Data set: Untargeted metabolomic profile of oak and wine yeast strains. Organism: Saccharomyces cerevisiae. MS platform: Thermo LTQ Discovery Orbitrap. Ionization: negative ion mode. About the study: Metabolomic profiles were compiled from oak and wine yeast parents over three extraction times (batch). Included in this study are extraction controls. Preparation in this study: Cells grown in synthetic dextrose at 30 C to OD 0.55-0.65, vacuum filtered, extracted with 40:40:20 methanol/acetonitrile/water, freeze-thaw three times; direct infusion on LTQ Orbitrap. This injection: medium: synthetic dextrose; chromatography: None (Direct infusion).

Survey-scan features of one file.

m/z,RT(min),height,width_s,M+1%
87.045,0.41,2.6e4,5,-
164.167,0.42,1.1e5,3,-
656.874,0.42,9.5e4,3,-
72.960,0.42,6.8e4,7,-
159.030,0.42,5.8e4,16,-
72.976,0.42,5.1e4,7,-
180.989,0.42,4.8e4,15,-
141.090,0.42,4.4e4,14,-
59.014,0.42,4.3e4,7,-
485.948,0.42,4.1e4,4,-
656.467,0.43,4.5e5,5,63
656.720,0.43,1.1e5,4,-
164.137,0.43,8.8e4,1,-
164.179,0.43,6.2e4,5,-
679.543,0.43,5.8e4,4,-
238.859,0.43,4.6e4,13,-
91.040,0.43,3.1e4,4,-
656.545,0.43,3.3e5,4,-
657.074,0.43,1.4e5,2,-
164.208,0.43,7.6e4,4,-
195.541,0.43,6.4e4,8,-
72.978,0.43,5.5e4,3,-
164.203,0.43,5.4e4,5,-
164.195,0.43,5.0e4,5,-
81.658,0.43,2.5e4,9,-
655.952,0.44,1.9e5,11,-
656.681,0.44,1.6e5,4,-
204.913,0.44,3.8e4,6,-
656.307,0.45,5.4e5,1,-
656.100,0.45,2.4e5,5,-
656.160,0.45,2.4e5,2,-
326.629,0.45,2.1e5,7,-
164.087,0.46,1.3e5,5,-
326.645,0.47,7.5e4,5,-
164.159,0.47,7.2e4,5,-
72.962,0.47,7.1e4,6,-
656.360,0.47,4.4e5,5,-
164.105,0.47,1.1e5,5,-
72.942,0.47,7.8e4,3,-
72.934,0.47,7.6e4,19,-
72.924,0.47,5.6e4,11,-
72.909,0.47,5.2e4,5,-
326.658,0.47,4.0e4,7,-
293.179,0.47,3.6e4,2,-
83.014,0.47,3.3e4,4,-
656.400,0.48,3.9e5,4,-
656.284,0.48,3.9e5,4,-
164.060,0.48,7.6e4,2,-
655.842,0.48,6.1e4,5,-
656.212,0.49,3.7e5,2,-
656.239,0.49,3.6e5,11,-
655.727,0.49,8.8e4,4,-
164.032,0.49,8.4e4,6,-
72.926,0.49,7.9e4,2,-
655.752,0.49,7.8e4,3,-
655.778,0.49,7.6e4,7,-
655.626,0.49,5.5e4,3,-
72.890,0.49,4.9e4,6,-
72.886,0.49,4.0e4,6,-
125.025,0.49,3.7e4,6,-
72.874,0.49,2.6e4,6,-
656.322,0.50,2.3e5,3,-
655.856,0.50,1.7e5,4,-
164.039,0.50,8.4e4,4,-
164.094,0.50,8.3e4,14,-
163.991,0.50,5.1e4,7,-
72.882,0.50,3.5e4,4,-
163.959,0.50,3.3e4,2,-
72.879,0.50,3.0e4,4,-
656.520,0.51,3.4e5,6,-
656.061,0.51,1.9e5,6,-
656.032,0.51,1.7e5,2,-
143.108,0.51,3.7e4,3,-
656.113,0.51,4.7e5,3,-
164.036,0.51,1.1e5,3,-
72.904,0.51,6.6e4,6,-
72.899,0.51,6.1e4,6,-
656.145,0.52,3.5e5,3,-
164.048,0.52,9.4e4,7,-
164.024,0.52,6.8e4,6,-
72.923,0.52,5.3e4,4,-
164.142,0.52,5.1e4,2,-
198.986,0.52,3.3e4,8,-
164.129,0.53,1.1e5,9,-
164.111,0.53,8.8e4,6,-
91.040,0.53,2.3e4,5,-
656.587,0.54,4.3e5,1,-
164.144,0.54,1.0e5,11,-
164.155,0.54,9.3e4,2,-
72.973,0.54,9.1e4,8,-
195.533,0.54,3.8e4,3,-
656.219,0.55,2.8e5,2,-
655.995,0.55,2.3e5,7,-
164.002,0.55,5.6e4,6,-
72.892,0.55,3.8e4,9,-
656.343,0.55,4.2e5,3,-
163.997,0.55,7.3e4,5,-
656.835,0.56,1.9e5,3,-
657.044,0.56,1.3e5,5,-
657.173,0.56,6.2e4,4,-
